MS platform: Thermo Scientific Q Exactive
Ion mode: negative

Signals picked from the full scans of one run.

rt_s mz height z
209 154.947 4.7e4 -
210 230.047 6.0e4 -
210 213.186 5.4e4 -
211 140.964 1.7e5 -
211 150.040 8.3e4 -
211 269.249 3.6e4 -
211 158.941 3.4e4 -
213 124.052 1.2e5 -
213 207.081 4.7e4 -
214 143.108 2.6e5 -
214 195.051 3.6e5 1
214 181.135 6.9e4 -
215 164.058 9.5e4 -
215 117.929 7.4e4 -
215 206.942 4.9e4 -
215 204.942 4.0e4 -
216 115.077 2.4e5 -
216 142.998 4.4e4 -
217 82.041 7.9e4 -
217 130.135 3.7e5 -
217 79.957 2.7e5 -
219 130.040 3.0e5 -
219 123.964 1.4e5 -
219 250.145 3.7e4 -
219 120.988 3.5e4 -
219 78.919 3.4e4 -
219 142.998 3.5e4 -
220 130.040 2.8e5 -
221 130.135 3.6e5 -
221 165.034 2.2e5 -
222 124.052 2.0e5 -
222 141.070 1.8e5 -
222 182.922 3.2e4 -
223 181.009 3.9e4 -
223 140.963 1.8e5 -
224 182.922 3.4e4 -
224 116.032 3.1e4 -
226 124.051 3.6e5 -
226 123.963 2.9e5 -
226 84.022 3.6e4 -
227 151.061 3.8e4 -
228 80.917 4.1e4 -
228 123.963 3.2e5 -
228 337.044 3.2e4 -
229 418.001 1.0e5 -
229 187.003 4.0e4 -
231 103.004 2.7e5 -
231 150.023 1.9e5 -
231 125.004 1.6e5 -
231 499.051 6.0e4 -
231 341.979 3.4e4 -
231 521.033 7.3e4 -
231 543.015 5.9e4 -
232 137.987 4.9e4 -
232 419.957 4.0e4 -
232 81.953 8.8e4 -
232 111.947 3.8e4 -
233 141.071 1.8e5 -
233 106.981 1.3e5 -
233 127.007 5.2e4 -
233 124.991 1.4e5 -
233 187.072 5.5e4 -
233 120.018 3.7e4 -
234 180.030 1.1e5 -
234 180.088 5.3e4 -
234 182.921 5.1e4 -
234 208.025 4.8e4 -
234 564.997 4.2e4 -
234 99.020 3.3e4 -
234 180.144 3.1e4 -
235 140.964 2.1e5 -
235 163.040 6.7e4 -
235 164.035 2.6e5 -
236 119.934 3.7e4 -
237 124.051 3.7e5 -
237 211.000 1.2e5 -
237 119.050 6.0e4 -
237 83.001 5.6e4 -
237 142.998 3.8e4 -
237 167.010 3.3e5 -
237 176.093 1.5e5 -
237 310.997 4.8e4 -
238 177.092 4.1e4 -
238 353.007 4.1e4 -
238 327.063 4.5e4 -
239 123.964 1.1e5 -
239 105.961 5.6e4 -
240 168.013 5.7e4 -
241 262.070 6.4e4 -
241 118.005 3.2e4 -
241 130.136 3.3e4 -
242 163.076 3.3e4 -
242 183.005 2.9e5 -
244 124.051 2.7e5 -
245 140.964 2.3e5 -
245 123.964 1.9e5 -
245 130.040 4.7e4 -
248 141.071 2.1e5 -
248 116.112 8.0e4 -
248 130.135 4.4e4 -
